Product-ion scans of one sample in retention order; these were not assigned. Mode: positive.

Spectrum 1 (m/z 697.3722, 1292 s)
255.2314 (100), 103.0389 (43), 256.2347 (40), 369.1823 (21),
611.3252 (13), 269.2471 (8), 433.1533 (6), 639.3197 (5),
133.0856 (5), 270.2507 (4), 184.0734 (4), 99.0444 (4),
181.0253 (4), 111.0441 (4), 641.2021 (4), 583.2603 (3),
95.0855 (3), 197.0720 (3), 104.0418 (2), 104.8809 (2),
444.2459 (2), 649.4158 (2)

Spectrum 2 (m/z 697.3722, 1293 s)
639.5255 (100), 679.6446 (25), 680.7426 (21), 599.7946 (5),
256.2936 (4), 678.6958 (4), 688.4852 (3), 640.5231 (3),
665.7196 (3), 637.6243 (2)

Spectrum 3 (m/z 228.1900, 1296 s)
211.2359 (100), 193.1789 (89), 175.1985 (33), 210.2605 (19),
193.7971 (10), 212.1197 (5), 151.1934 (3), 175.9372 (3),
95.0994 (2)

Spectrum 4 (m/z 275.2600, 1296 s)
191.1064 (100), 149.0595 (28), 257.1897 (11), 177.0905 (9),
135.0804 (9), 219.1376 (6), 205.1224 (5), 111.1168 (5),
107.0701 (4), 109.1013 (4), 191.1776 (4), 163.1115 (3),
135.1167 (3), 177.1627 (3), 257.2270 (3), 215.1415 (3),
165.0904 (3), 149.1328 (2), 149.0961 (2), 201.1270 (2),
163.1487 (2), 151.0753 (2)

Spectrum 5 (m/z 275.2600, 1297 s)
107.0988 (100), 191.1339 (97), 257.2668 (66), 89.1242 (22),
149.1544 (18), 205.2091 (9), 135.0866 (7), 247.2886 (7),
258.3094 (6), 217.2640 (6), 97.1362 (5), 191.9116 (5),
165.2096 (4), 151.1894 (4), 153.0167 (3), 203.2533 (3),
179.1453 (3), 218.1884 (3), 248.3131 (2), 147.0264 (2)

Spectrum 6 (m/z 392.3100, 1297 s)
374.3839 (100), 262.2290 (79), 250.2351 (42), 221.2549 (21),
220.2480 (15), 375.3587 (13), 347.4077 (11), 276.2981 (10),
222.2430 (9), 261.2693 (8), 192.1936 (7), 233.2494 (6),
290.3081 (6), 238.1844 (5), 164.1102 (4), 264.2276 (4),
263.1341 (3), 236.1926 (3), 280.2147 (3), 150.0508 (3),
332.3787 (3), 249.2347 (2)

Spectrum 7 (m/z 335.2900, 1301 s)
317.3855 (100), 123.1429 (9), 193.2281 (8), 237.2381 (7),
151.1623 (7), 209.2516 (7), 95.0924 (6), 233.2748 (5),
279.3247 (5), 137.1712 (5), 223.2428 (5), 149.1926 (4),
278.3479 (4), 275.3457 (3), 177.1733 (3), 175.2181 (3),
207.2519 (3), 239.2982 (2), 301.3026 (2)

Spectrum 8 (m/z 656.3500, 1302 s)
269.2472 (100), 611.4238 (48), 133.0857 (26), 527.3649 (25),
255.2318 (12), 541.3636 (12), 473.3188 (6), 160.8062 (6),
177.1124 (6), 379.7956 (6), 104.1048 (5), 243.1602 (5),
519.0237 (5), 245.8063 (5), 195.8820 (5), 285.0543 (5),
102.0285 (4), 114.1476 (4)

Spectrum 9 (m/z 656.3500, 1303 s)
639.5672 (100), 611.6539 (57), 638.4523 (31), 269.2953 (17),
597.6234 (11), 610.5184 (10), 600.4691 (8), 457.3563 (8),
575.4373 (7), 621.6721 (7), 581.5787 (7), 596.5309 (6),
595.3309 (6), 593.4094 (5), 541.5632 (5), 598.5986 (5),
551.6367 (5), 580.7332 (4), 590.8854 (4), 568.6429 (3),
616.0072 (3), 544.5411 (3)

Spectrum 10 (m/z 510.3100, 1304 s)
492.5207 (100), 367.4346 (73), 368.4360 (63), 493.5466 (26),
184.1139 (21), 465.4163 (18), 384.3991 (5), 370.8011 (4),
475.5506 (3), 450.5215 (2), 283.2707 (2), 474.5402 (2),
501.9092 (2)

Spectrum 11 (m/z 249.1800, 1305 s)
231.2458 (100), 132.1504 (33), 175.1771 (32), 135.0622 (21),
193.1703 (20), 149.1375 (14), 179.2117 (12), 109.1292 (11),
165.1813 (10), 207.2274 (7), 191.1791 (6), 151.1424 (6),
192.1826 (6), 161.1985 (6), 189.2005 (5), 232.1394 (5),
203.2600 (5), 127.1361 (3), 152.1697 (3), 132.9402 (2),
147.1875 (2)

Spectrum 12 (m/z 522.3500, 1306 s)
504.5417 (100), 184.1328 (18), 477.4910 (11), 505.4382 (4)

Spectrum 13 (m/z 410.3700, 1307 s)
393.4552 (100), 350.4174 (24), 351.3370 (19), 337.3324 (19),
335.7272 (16), 382.7175 (16), 363.6614 (15), 270.1145 (14),
355.2425 (13), 380.6520 (13), 346.9539 (10), 238.0960 (9),
281.2575 (9), 373.6676 (9), 395.3919 (9), 181.0009 (6),
349.4224 (6), 347.7773 (6), 85.1121 (6)

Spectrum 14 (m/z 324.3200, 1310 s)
279.2285 (100), 170.0784 (18), 280.2225 (17), 254.1926 (16),
163.1136 (14), 135.1370 (14), 198.1587 (10), 178.2224 (9),
281.2453 (9), 111.0563 (8)

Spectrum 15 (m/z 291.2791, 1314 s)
123.1367 (100), 274.3100 (71), 149.1394 (62), 161.1790 (59),
97.1219 (42), 191.1662 (41), 228.2574 (32), 205.2575 (27),
150.0100 (21), 260.1883 (17), 275.1533 (13)

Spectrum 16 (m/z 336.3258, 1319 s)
235.2992 (100), 123.0218 (89), 137.1281 (60), 183.1970 (59),
194.0676 (57), 193.2388 (53), 175.1407 (47)

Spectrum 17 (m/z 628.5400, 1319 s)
583.5161 (100), 460.4116 (45), 628.5415 (12), 140.1433 (2)

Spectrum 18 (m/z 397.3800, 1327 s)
379.4094 (100), 341.3918 (30), 351.3438 (16), 339.3967 (11),
287.3438 (9), 323.3640 (8), 271.2783 (6), 336.7580 (6),
235.2508 (5), 297.2690 (5), 285.3223 (4), 367.6915 (4),
368.6682 (4), 197.1264 (4), 227.2740 (4), 249.3012 (4),
305.1656 (3), 196.2406 (3), 354.7636 (3), 161.1992 (3),
213.2719 (3), 149.1555 (3)

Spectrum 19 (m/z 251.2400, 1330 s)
233.2900 (100), 167.1661 (21), 154.1841 (18), 123.1667 (12),
149.1478 (7), 191.2433 (6), 194.1975 (6), 234.2906 (5),
125.1497 (5), 163.1858 (5), 207.2625 (4), 97.1308 (4),
167.8313 (3), 195.2413 (3), 124.1616 (2), 215.2199 (2)

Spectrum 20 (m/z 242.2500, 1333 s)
225.2080 (100), 142.0748 (21), 128.0765 (19), 196.1947 (17),
185.2326 (10), 207.2623 (9), 200.2459 (9), 197.2146 (8),
151.0885 (7), 162.0079 (5), 139.9422 (4), 225.9291 (4),
201.0914 (3)

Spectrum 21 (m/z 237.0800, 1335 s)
195.0358 (100), 116.9680 (51), 237.0831 (13), 134.9784 (8),
219.2105 (7), 152.9891 (2)

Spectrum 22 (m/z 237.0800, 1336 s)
195.0808 (100), 149.1226 (6), 220.0969 (5), 123.1419 (5),
137.1542 (5), 135.0772 (4), 177.1232 (4), 109.1197 (3),
180.2236 (3)

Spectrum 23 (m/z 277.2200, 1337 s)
203.2281 (100), 165.1895 (19), 135.1196 (11), 111.1277 (11),
137.1566 (9), 149.1451 (9), 151.1846 (7), 175.2182 (7),
191.2387 (5), 203.9918 (5), 179.2196 (5), 155.1365 (5),
189.1895 (5), 221.2726 (4), 146.1767 (3), 123.1625 (3),
217.1895 (2)

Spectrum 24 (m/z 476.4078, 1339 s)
364.4017 (100), 441.4914 (9), 459.4377 (9), 458.4799 (8),
321.3900 (7), 365.3288 (5), 209.1806 (4), 363.7026 (4),
420.3766 (3), 235.2431 (3), 457.5045 (3)

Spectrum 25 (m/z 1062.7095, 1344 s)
1045.9688 (100), 283.3045 (44), 1045.1772 (12), 763.6593 (5),
415.4081 (3), 1001.9135 (3)

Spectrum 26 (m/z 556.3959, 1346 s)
104.1071 (100), 556.3969 (52), 184.0732 (26)

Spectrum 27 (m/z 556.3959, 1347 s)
539.5756 (100), 538.5358 (89), 497.4416 (52), 513.3344 (43),
493.5750 (32), 511.5932 (29), 184.0650 (25), 498.4813 (24),
537.5278 (23), 371.3470 (19), 496.4782 (18), 510.5406 (15),
470.5533 (13), 521.5675 (12), 479.5378 (11), 475.4052 (10),
471.4319 (9), 283.2639 (8), 495.6983 (8), 415.4580 (7),
437.4509 (7), 454.7206 (7)

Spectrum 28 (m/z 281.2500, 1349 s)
207.2169 (100), 197.2289 (83), 264.3226 (78), 183.2129 (61),
151.1695 (59), 137.1451 (52), 211.2448 (47), 169.1831 (46),
179.1724 (46), 155.1336 (32), 141.1779 (28), 246.2914 (23),
127.0893 (21), 175.1644 (9), 166.2044 (8), 180.1530 (6),
182.2121 (6), 253.2360 (6), 113.0900 (5), 206.1441 (5),
69.0947 (4)

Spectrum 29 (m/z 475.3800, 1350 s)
364.4378 (100), 419.4126 (32), 457.5140 (21), 363.4496 (13),
458.4886 (5), 415.4712 (4), 466.7759 (4), 439.4916 (4),
417.4324 (4), 365.4022 (4), 420.4587 (3), 401.4529 (2),
433.4764 (2), 429.3863 (2), 456.4256 (2)

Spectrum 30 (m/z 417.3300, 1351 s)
399.4871 (100), 361.3023 (43), 400.4565 (22), 177.0682 (20),
228.2657 (14), 355.6667 (10), 357.3695 (6), 385.1931 (5),
380.6541 (5), 333.3769 (5), 347.6899 (4), 267.3319 (4),
343.4096 (4), 229.2740 (4), 293.2804 (4), 375.3721 (4),
273.2983 (3), 305.3026 (3), 314.6768 (3), 291.3523 (3),
370.9164 (3), 382.3727 (3)

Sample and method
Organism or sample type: Homo sapiens
Mass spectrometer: LTQ Orbitrap Velos
This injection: material: primary human airway epithelial cells; method: lipidomics LC-MS/MS positive mode, HSS T3 column, LTQ Orbitrap Velos; treatment: icMERS-CoV infection; time: 12 h
Data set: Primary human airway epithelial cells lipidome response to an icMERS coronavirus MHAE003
